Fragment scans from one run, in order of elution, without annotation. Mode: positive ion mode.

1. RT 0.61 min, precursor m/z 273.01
77.04 = 51
96.91 = 46
97.01 = 113
106.99 = 69
107.01 = 228
116.98 = 55
123.01 = 217
125.00 = 166
136.99 = 39
139.00 = 81
141.01 = 439
141.99 = 98
150.14 = 38
151.00 = 155
154.95 = 51
157.01 = 665
167.00 = 613
180.93 = 47
180.98 = 51
185.01 = 748
194.99 = 999
213.00 = 475

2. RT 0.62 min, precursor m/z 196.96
72.94 = 145
79.02 = 264
84.96 = 119
85.94 = 129
97.01 = 285
111.04 = 106
115.05 = 165
126.90 = 107
131.98 = 241
133.91 = 110
134.96 = 999
138.95 = 161
143.98 = 205
151.92 = 129
152.97 = 207
158.98 = 180
161.94 = 175
167.00 = 114
168.93 = 125
168.99 = 160
174.98 = 119
197.10 = 149

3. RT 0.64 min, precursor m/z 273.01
92.63 = 82
97.01 = 308
106.99 = 147
107.01 = 294
122.99 = 97
123.00 = 250
125.00 = 241
125.02 = 92
131.09 = 105
134.99 = 80
139.00 = 167
141.02 = 634
141.24 = 67
151.00 = 328
157.01 = 989
166.97 = 68
167.00 = 697
179.97 = 74
185.01 = 904
194.99 = 999
210.91 = 67
213.00 = 679

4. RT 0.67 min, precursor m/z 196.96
79.00 = 84
79.02 = 133
90.95 = 190
111.00 = 62
113.95 = 85
119.93 = 155
124.03 = 101
134.96 = 999
137.94 = 83
141.00 = 105
142.99 = 66
150.95 = 111
152.97 = 363
156.96 = 63
158.97 = 84
168.96 = 79
168.99 = 65
169.91 = 87
174.98 = 240
178.95 = 93
186.94 = 142
196.96 = 228

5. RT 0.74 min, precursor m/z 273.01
88.99 = 67
106.99 = 55
107.01 = 299
114.79 = 229
123.00 = 107
125.00 = 73
134.99 = 53
139.00 = 132
141.02 = 555
141.05 = 60
151.00 = 295
157.01 = 581
164.96 = 43
167.00 = 440
174.99 = 59
176.92 = 63
185.01 = 685
194.99 = 999
195.99 = 93
213.00 = 471
215.63 = 45
252.96 = 65

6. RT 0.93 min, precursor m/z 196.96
79.02 = 92
87.50 = 103
90.95 = 86
97.01 = 138
102.93 = 138
108.01 = 92
108.96 = 102
118.95 = 118
125.00 = 164
134.96 = 999
143.02 = 140
151.91 = 81
152.93 = 228
152.97 = 253
154.97 = 78
157.01 = 115
168.92 = 71
170.94 = 76
174.98 = 110
179.01 = 69
188.95 = 84
196.96 = 77

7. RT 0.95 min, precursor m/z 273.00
97.01 = 260
106.99 = 167
107.01 = 408
123.00 = 202
125.01 = 423
127.01 = 70
134.99 = 62
135.93 = 159
139.00 = 120
141.02 = 455
148.98 = 86
151.00 = 395
157.01 = 770
159.03 = 102
166.99 = 547
184.97 = 87
185.01 = 793
186.01 = 73
194.99 = 999
213.00 = 317
231.11 = 68
234.91 = 73

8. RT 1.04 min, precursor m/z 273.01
74.98 = 54
97.01 = 328
106.99 = 203
107.01 = 127
107.03 = 73
107.98 = 61
120.96 = 73
123.01 = 180
124.01 = 51
125.00 = 65
125.02 = 66
139.00 = 124
141.02 = 705
143.93 = 52
151.00 = 246
157.01 = 507
167.00 = 634
185.01 = 450
194.96 = 97
194.99 = 999
213.01 = 211
214.00 = 50

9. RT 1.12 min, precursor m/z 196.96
70.94 = 104
79.02 = 586
96.97 = 89
105.05 = 111
107.08 = 145
120.94 = 114
125.00 = 233
134.96 = 999
138.95 = 109
141.01 = 112
150.96 = 87
152.97 = 472
159.01 = 45
168.96 = 73
169.00 = 86
174.98 = 102
179.10 = 96
187.01 = 90
196.93 = 156

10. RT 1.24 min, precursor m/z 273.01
97.01 = 164
106.92 = 84
107.01 = 205
123.00 = 278
125.00 = 151
141.01 = 301
141.99 = 69
151.01 = 137
157.01 = 382
166.99 = 536
168.00 = 91
179.97 = 51
185.01 = 879
194.96 = 79
194.99 = 999
203.94 = 58
211.46 = 84
213.00 = 338
218.96 = 54
227.98 = 62
254.97 = 52
273.17 = 99

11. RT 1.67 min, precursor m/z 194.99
72.99 = 102
79.00 = 734
96.50 = 104
97.01 = 427
105.05 = 97
106.99 = 834
107.01 = 748
107.98 = 111
108.05 = 85
123.01 = 582
125.99 = 144
126.99 = 119
139.00 = 159
141.01 = 313
141.99 = 177
151.00 = 276
156.97 = 97
157.01 = 999
167.00 = 490
176.96 = 81
185.01 = 442
194.99 = 316

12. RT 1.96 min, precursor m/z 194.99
73.00 = 84
75.00 = 121
79.00 = 277
96.99 = 207
97.01 = 504
107.00 = 144
107.02 = 312
107.04 = 158
110.94 = 101
116.98 = 153
123.00 = 363
125.00 = 252
125.99 = 138
139.00 = 284
141.02 = 260
150.98 = 147
151.00 = 251
157.01 = 999
167.00 = 325
183.92 = 113
185.01 = 357
194.99 = 166

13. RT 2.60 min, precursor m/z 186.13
73.06 = 75
75.03 = 63
77.00 = 52
79.02 = 999
80.02 = 94
95.02 = 143
97.01 = 61
127.09 = 97
145.47 = 45
156.95 = 64
159.01 = 62
161.01 = 105
163.11 = 57
174.97 = 59

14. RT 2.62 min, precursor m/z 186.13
77.04 = 174
77.97 = 249
79.02 = 999
97.03 = 119
98.03 = 92
99.00 = 115
117.45 = 107
125.00 = 81
127.09 = 148
139.94 = 94
142.97 = 148
143.93 = 81
143.98 = 99
153.84 = 231
163.07 = 119
186.14 = 113

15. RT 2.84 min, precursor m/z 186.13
79.02 = 999
80.02 = 67
80.99 = 133
90.91 = 117
93.04 = 102
97.03 = 186
110.51 = 137
117.07 = 85
127.00 = 90
135.98 = 65
143.01 = 59
159.01 = 143
160.98 = 93
173.06 = 129
181.13 = 182

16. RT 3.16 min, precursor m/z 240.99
74.32 = 49
84.93 = 26
84.96 = 999
85.96 = 39
95.02 = 32
102.97 = 307
120.98 = 163
130.08 = 32
134.98 = 113
136.95 = 41
152.99 = 97
161.98 = 24
162.97 = 255
163.01 = 36
163.06 = 32
166.97 = 25
171.00 = 41
180.98 = 471
199.00 = 221
200.01 = 76
200.11 = 35
215.00 = 30

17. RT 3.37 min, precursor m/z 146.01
72.93 = 163
77.79 = 118
77.99 = 132
78.49 = 563
78.53 = 106
86.00 = 65
86.02 = 75
86.99 = 49
87.50 = 463
88.95 = 127
89.18 = 44
94.54 = 114
95.01 = 999
96.00 = 285
96.50 = 568
104.01 = 957
108.25 = 190
109.03 = 49
109.15 = 134
117.50 = 122
118.95 = 85
125.01 = 73

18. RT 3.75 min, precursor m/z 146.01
70.94 = 74
77.00 = 174
84.08 = 82
87.00 = 151
87.50 = 82
94.77 = 71
95.41 = 65
96.00 = 162
96.50 = 999
104.02 = 245
117.05 = 75
117.50 = 53

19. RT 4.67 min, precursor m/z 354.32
77.04 = 116
79.02 = 999
80.01 = 85
90.11 = 126
93.04 = 132
95.01 = 86
95.08 = 102
97.03 = 78
97.05 = 85
99.06 = 98
111.06 = 118
113.08 = 81
115.06 = 168
116.85 = 91
117.07 = 287
139.02 = 127
172.95 = 80
218.85 = 91
223.06 = 95
232.89 = 123
295.28 = 207
313.29 = 360

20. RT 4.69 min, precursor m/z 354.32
71.01 = 138
77.01 = 417
79.02 = 999
95.02 = 352
97.03 = 297
97.05 = 105
97.07 = 179
117.07 = 184
118.07 = 132
125.10 = 135
129.08 = 147
135.12 = 113
167.11 = 126
168.97 = 103
262.90 = 145
295.28 = 414
310.32 = 105
313.30 = 417
314.29 = 117
331.30 = 895
332.90 = 140
335.94 = 141

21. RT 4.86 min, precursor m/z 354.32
77.01 = 180
79.02 = 999
93.03 = 200
95.02 = 107
97.04 = 290
99.06 = 93
100.06 = 107
102.04 = 117
115.05 = 140
117.08 = 376
129.07 = 92
131.09 = 278
147.09 = 115
151.11 = 89
159.08 = 87
261.22 = 95
295.28 = 353
313.29 = 128
314.29 = 96
331.30 = 409
336.25 = 104
354.42 = 101

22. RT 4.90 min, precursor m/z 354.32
75.01 = 134
75.03 = 184
77.01 = 750
80.02 = 168
95.02 = 146
97.02 = 122
98.06 = 146
99.06 = 150
107.05 = 215
117.07 = 320
123.06 = 119
127.09 = 121
161.13 = 126
163.12 = 146
189.12 = 191
250.89 = 125
257.21 = 140
257.23 = 124
281.28 = 188
313.29 = 999
331.31 = 237
354.34 = 126

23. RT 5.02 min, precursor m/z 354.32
75.03 = 228
79.02 = 999
83.09 = 70
85.05 = 117
94.98 = 104
95.01 = 127
101.03 = 72
101.05 = 80
109.35 = 78
111.07 = 101
113.08 = 129
145.11 = 116
146.11 = 77
146.99 = 74
149.10 = 89
149.14 = 71
195.88 = 95
209.79 = 97
219.03 = 74
267.90 = 109
313.29 = 381
331.30 = 565

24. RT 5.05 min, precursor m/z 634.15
225.06 = 7
359.07 = 6
634.02 = 14
634.15 = 999
634.46 = 10

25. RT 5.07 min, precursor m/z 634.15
91.06 = 9
302.05 = 5
303.07 = 6
360.06 = 7
361.03 = 6
375.09 = 11
380.01 = 6
432.08 = 5
634.04 = 5
634.15 = 999
634.44 = 7

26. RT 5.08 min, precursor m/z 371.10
73.05 = 482
91.06 = 303
109.07 = 90
167.06 = 102
169.04 = 195
225.05 = 67
263.14 = 72
267.00 = 211
268.98 = 309
283.03 = 116
285.01 = 999
286.01 = 148
287.00 = 148
293.21 = 72
299.06 = 359
300.06 = 76
301.06 = 106
303.02 = 220
355.03 = 138
355.07 = 310
356.09 = 220
371.16 = 254

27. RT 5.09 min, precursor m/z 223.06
79.02 = 156
86.00 = 197
91.05 = 162
114.95 = 134
131.95 = 164
132.96 = 999
134.08 = 249
146.94 = 128
149.02 = 212
151.02 = 208
161.00 = 153
162.93 = 142
169.04 = 205
170.03 = 105
171.01 = 134
180.66 = 140
184.89 = 116
191.00 = 574
196.97 = 200
198.97 = 157
207.03 = 232
209.01 = 438

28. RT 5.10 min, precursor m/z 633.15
91.06 = 22
93.03 = 14
128.65 = 16
162.90 = 13
184.89 = 13
191.04 = 13
199.10 = 14
225.05 = 20
227.04 = 56
228.03 = 14
289.01 = 22
301.06 = 12
357.08 = 23
362.01 = 15
365.03 = 12
375.09 = 17
476.20 = 14
622.15 = 12
633.08 = 92
633.15 = 999
633.36 = 13
633.46 = 58

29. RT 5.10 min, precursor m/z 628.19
73.05 = 255
91.06 = 500
167.06 = 112
188.64 = 95
223.06 = 510
225.04 = 886
226.04 = 237
281.05 = 135
283.03 = 206
285.01 = 640
286.01 = 118
297.09 = 193
299.06 = 995
300.06 = 278
339.04 = 92
355.07 = 999
356.07 = 265
357.07 = 102
359.03 = 252
371.10 = 656
372.10 = 124
429.09 = 211

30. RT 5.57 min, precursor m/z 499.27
80.94 = 35
82.94 = 23
97.06 = 41
120.92 = 24
135.11 = 28
171.01 = 57
177.09 = 23
190.90 = 28
247.21 = 24
284.81 = 69
286.81 = 36
329.16 = 25
331.06 = 39
362.91 = 34
405.72 = 51
411.63 = 42
414.90 = 32
421.81 = 45
495.83 = 34
499.21 = 98
499.27 = 999
499.37 = 99

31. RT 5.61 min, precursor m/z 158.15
81.02 = 56
94.94 = 43
102.09 = 118
116.06 = 107
117.06 = 55
140.95 = 63
158.06 = 99
158.16 = 999

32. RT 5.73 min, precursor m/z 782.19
91.06 = 19
104.10 = 12
113.10 = 10
148.11 = 11
203.03 = 11
240.10 = 10
267.13 = 14
286.01 = 14
287.01 = 16
309.13 = 10
314.98 = 11
358.06 = 27
359.07 = 13
361.06 = 11
362.03 = 21
374.11 = 13
375.13 = 14
527.16 = 10
749.11 = 13
780.62 = 11
782.10 = 43
782.20 = 999

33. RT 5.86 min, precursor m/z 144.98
80.94 = 106
98.95 = 101
103.96 = 26
108.95 = 39
121.92 = 35
121.97 = 999
122.97 = 34
123.35 = 25
123.97 = 87
131.96 = 260
132.20 = 17

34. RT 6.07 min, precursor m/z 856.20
169.06 = 8
225.05 = 21
227.04 = 9
285.01 = 18
287.01 = 9
288.01 = 8
299.07 = 16
300.06 = 15
301.06 = 20
302.06 = 9
303.06 = 14
355.07 = 15
357.07 = 33
358.07 = 13
359.03 = 11
361.02 = 10
362.03 = 11
374.09 = 13
431.09 = 10
432.08 = 10
856.06 = 13
856.21 = 999

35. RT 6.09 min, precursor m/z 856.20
73.05 = 12
92.06 = 8
223.07 = 11
224.06 = 8
225.05 = 20
226.04 = 12
285.02 = 9
286.01 = 12
300.06 = 12
301.06 = 19
302.06 = 16
356.07 = 11
357.07 = 10
358.07 = 27
359.06 = 17
360.03 = 9
363.02 = 9
373.10 = 20
374.10 = 14
375.09 = 12
432.08 = 11
856.21 = 999

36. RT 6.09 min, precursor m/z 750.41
147.11 = 16
271.08 = 10
331.15 = 25
333.07 = 16
387.21 = 31
471.15 = 13
487.19 = 11
631.42 = 14
637.28 = 16
653.32 = 14
654.33 = 14
677.31 = 11
693.36 = 102
694.36 = 47
695.35 = 29
709.24 = 14
709.29 = 36
709.38 = 999
710.39 = 379
711.38 = 333
712.39 = 38
750.42 = 13

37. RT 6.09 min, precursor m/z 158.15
94.94 = 107
112.94 = 90
115.95 = 105
117.96 = 144
118.97 = 98
143.07 = 58
158.10 = 54
158.15 = 999

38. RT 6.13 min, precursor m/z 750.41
147.11 = 12
173.13 = 11
219.10 = 12
331.14 = 33
333.07 = 28
387.21 = 28
487.19 = 26
488.18 = 12
489.18 = 13
505.19 = 16
631.43 = 22
653.33 = 17
654.32 = 12
677.32 = 17
693.35 = 142
694.35 = 57
695.35 = 46
709.25 = 13
709.38 = 999
710.39 = 345
711.38 = 271
712.39 = 24

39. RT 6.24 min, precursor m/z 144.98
90.94 = 34
103.95 = 146
120.96 = 22
121.97 = 999
123.97 = 26
128.29 = 35
131.96 = 155

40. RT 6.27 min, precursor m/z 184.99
84.95 = 51
85.94 = 29
93.96 = 100
94.96 = 35
95.96 = 47
102.94 = 19
103.99 = 66
104.96 = 37
116.95 = 39
116.97 = 999
117.98 = 168
118.97 = 65
125.07 = 38
126.97 = 110
127.97 = 51
132.97 = 73
134.99 = 44
138.96 = 51
139.99 = 27
161.97 = 32

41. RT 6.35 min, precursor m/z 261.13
73.93 = 34
92.95 = 77
105.07 = 29
107.09 = 39
115.97 = 32
116.98 = 38
132.92 = 41
132.94 = 42
133.96 = 34
149.06 = 29
164.11 = 46
170.99 = 139
177.13 = 37
184.04 = 77
186.08 = 31
189.01 = 30
194.01 = 61
206.12 = 38
210.88 = 61
228.90 = 37
233.90 = 41
261.13 = 999

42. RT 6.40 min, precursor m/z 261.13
92.95 = 62
105.05 = 70
105.08 = 44
118.09 = 56
121.06 = 78
129.07 = 72
147.08 = 107
150.10 = 31
171.00 = 189
172.99 = 50
180.99 = 27
187.09 = 38
189.09 = 94
197.97 = 40
207.13 = 46
215.99 = 43
220.88 = 28
228.06 = 32
245.16 = 27
260.91 = 63
261.07 = 49
261.13 = 999

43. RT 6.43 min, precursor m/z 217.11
90.98 = 64
92.90 = 71
114.03 = 57
118.97 = 62
123.04 = 35
130.92 = 109
145.08 = 82
157.08 = 97
160.08 = 88
175.11 = 52
176.95 = 111
217.10 = 999
217.21 = 33
217.38 = 65

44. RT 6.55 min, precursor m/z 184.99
77.34 = 26
93.96 = 47
98.48 = 31
102.95 = 22
104.96 = 16
115.96 = 28
116.97 = 999
117.98 = 179
118.77 = 17
118.96 = 15
119.83 = 15
120.95 = 14
125.95 = 17
126.97 = 173
127.97 = 41
134.99 = 19
138.95 = 19
139.99 = 19
143.96 = 17
161.97 = 14
185.10 = 25

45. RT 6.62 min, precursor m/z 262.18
81.04 = 69
93.07 = 70
109.05 = 80
115.97 = 128
121.06 = 179
125.10 = 89
132.06 = 93
133.08 = 70
136.12 = 75
144.06 = 72
148.09 = 146
151.89 = 113
162.09 = 111
173.00 = 72
189.09 = 85
205.12 = 119
227.02 = 69
228.90 = 167
230.90 = 74
261.90 = 111
262.13 = 206
262.18 = 999

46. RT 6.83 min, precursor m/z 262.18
72.96 = 58
95.09 = 45
105.07 = 52
107.05 = 124
111.05 = 73
147.08 = 88
150.07 = 56
158.99 = 59
161.10 = 130
178.11 = 47
179.11 = 94
204.16 = 56
205.10 = 52
205.12 = 65
215.88 = 57
220.17 = 44
228.89 = 53
237.34 = 75
245.16 = 73
262.15 = 182
262.18 = 999
262.38 = 46

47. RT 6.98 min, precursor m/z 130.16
106.31 = 134
130.07 = 103
130.16 = 999

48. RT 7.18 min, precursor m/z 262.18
77.04 = 77
91.06 = 141
107.04 = 137
109.10 = 136
116.06 = 93
128.06 = 215
131.05 = 165
143.09 = 68
144.05 = 73
146.07 = 84
161.10 = 146
164.11 = 159
179.10 = 68
188.12 = 63
189.09 = 151
206.08 = 69
210.89 = 88
220.17 = 71
245.13 = 78
246.91 = 62
262.12 = 83
262.18 = 999

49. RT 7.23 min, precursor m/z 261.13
92.95 = 51
105.07 = 66
109.05 = 43
111.08 = 27
116.97 = 28
123.03 = 25
128.06 = 25
134.09 = 30
136.09 = 30
145.07 = 36
152.99 = 101
169.10 = 32
170.99 = 96
185.06 = 48
189.09 = 29
190.09 = 48
194.01 = 31
204.05 = 29
216.07 = 30
227.06 = 32
245.15 = 43
261.13 = 999

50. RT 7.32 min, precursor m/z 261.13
74.94 = 33
92.95 = 35
105.04 = 51
105.07 = 35
115.96 = 38
118.08 = 31
121.07 = 59
122.06 = 35
122.94 = 26
161.10 = 47
164.10 = 29
164.94 = 24
169.88 = 36
171.00 = 115
187.10 = 39
189.09 = 26
192.87 = 24
193.00 = 45
194.01 = 61
227.06 = 34
228.89 = 66
261.13 = 999

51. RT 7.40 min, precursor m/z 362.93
90.98 = 959
92.62 = 52
109.10 = 66
113.04 = 99
116.97 = 40
130.16 = 44
158.97 = 999
161.32 = 45
178.00 = 57
184.89 = 124
226.92 = 51
226.95 = 247
250.16 = 42
282.86 = 29
288.13 = 49
321.24 = 46
363.15 = 42
363.18 = 80
363.24 = 60

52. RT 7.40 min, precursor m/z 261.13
91.05 = 42
92.91 = 33
107.05 = 47
122.06 = 29
124.09 = 43
131.09 = 61
133.07 = 39
145.07 = 41
147.09 = 50
148.09 = 66
154.94 = 28
155.09 = 28
170.99 = 60
171.04 = 47
174.06 = 35
176.00 = 61
176.13 = 31
189.09 = 106
200.06 = 36
206.13 = 43
230.88 = 40
261.13 = 999

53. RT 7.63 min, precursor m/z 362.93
90.95 = 66
90.98 = 999
116.97 = 69
130.16 = 32
158.97 = 763
169.03 = 101
226.95 = 700
227.95 = 44
237.06 = 56
256.01 = 57
295.09 = 69
311.98 = 36
318.14 = 67
363.14 = 84

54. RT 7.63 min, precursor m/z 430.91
72.04 = 38
90.98 = 425
92.19 = 21
95.75 = 14
98.92 = 33
158.96 = 959
159.04 = 44
159.97 = 22
170.01 = 37
199.00 = 32
211.10 = 26
226.92 = 62
226.95 = 999
243.07 = 23
245.05 = 16
247.06 = 39
311.30 = 75
341.04 = 17
431.18 = 52
431.23 = 38
431.27 = 84
431.29 = 98

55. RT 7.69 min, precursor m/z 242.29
107.97 = 117
113.14 = 41
167.05 = 59
184.98 = 34
192.08 = 89
200.11 = 66
202.00 = 46
212.24 = 50
240.66 = 61
242.29 = 999

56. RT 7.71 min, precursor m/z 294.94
90.97 = 416
104.05 = 63
158.97 = 999
159.96 = 52
193.09 = 45
226.61 = 71
226.95 = 281
227.62 = 30
235.13 = 74
254.14 = 23
254.28 = 39
295.09 = 39
295.28 = 27

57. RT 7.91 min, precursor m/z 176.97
71.93 = 158
79.49 = 171
87.50 = 372
88.50 = 157
90.95 = 194
91.05 = 327
94.90 = 198
95.01 = 999
96.96 = 150
97.00 = 164
97.50 = 294
97.97 = 173
98.88 = 142
100.94 = 192
104.01 = 335
117.50 = 294
118.95 = 143
119.05 = 220
125.95 = 157
132.96 = 438
147.01 = 337
150.98 = 157

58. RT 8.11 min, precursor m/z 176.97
70.48 = 113
86.00 = 356
87.00 = 385
87.50 = 258
89.50 = 144
90.10 = 117
91.05 = 310
95.01 = 999
96.00 = 206
96.50 = 801
100.94 = 127
104.02 = 531
105.01 = 150
108.49 = 376
109.49 = 179
116.01 = 258
116.51 = 247
117.01 = 194
117.50 = 127
118.00 = 377
125.01 = 162
128.50 = 109

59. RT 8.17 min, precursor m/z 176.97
78.49 = 266
79.02 = 216
86.00 = 396
87.00 = 197
87.49 = 383
87.99 = 170
88.50 = 295
91.05 = 210
95.01 = 792
96.01 = 337
96.50 = 999
97.01 = 224
98.50 = 358
99.49 = 236
104.02 = 476
104.51 = 249
105.01 = 273
108.49 = 226
109.49 = 200
117.50 = 663
118.50 = 415
147.01 = 299

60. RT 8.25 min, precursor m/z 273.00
79.00 = 87
79.03 = 62
90.95 = 138
97.01 = 74
106.99 = 68
107.01 = 168
110.74 = 60
118.92 = 72
123.00 = 317
125.00 = 278
136.93 = 101
139.00 = 100
141.01 = 377
141.99 = 95
151.00 = 192
151.96 = 195
152.92 = 69
157.01 = 569
166.99 = 608
185.01 = 999
194.99 = 993
213.00 = 486

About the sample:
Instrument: Maxis II HD Bruker q-TOF
Run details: run type: blank
Study: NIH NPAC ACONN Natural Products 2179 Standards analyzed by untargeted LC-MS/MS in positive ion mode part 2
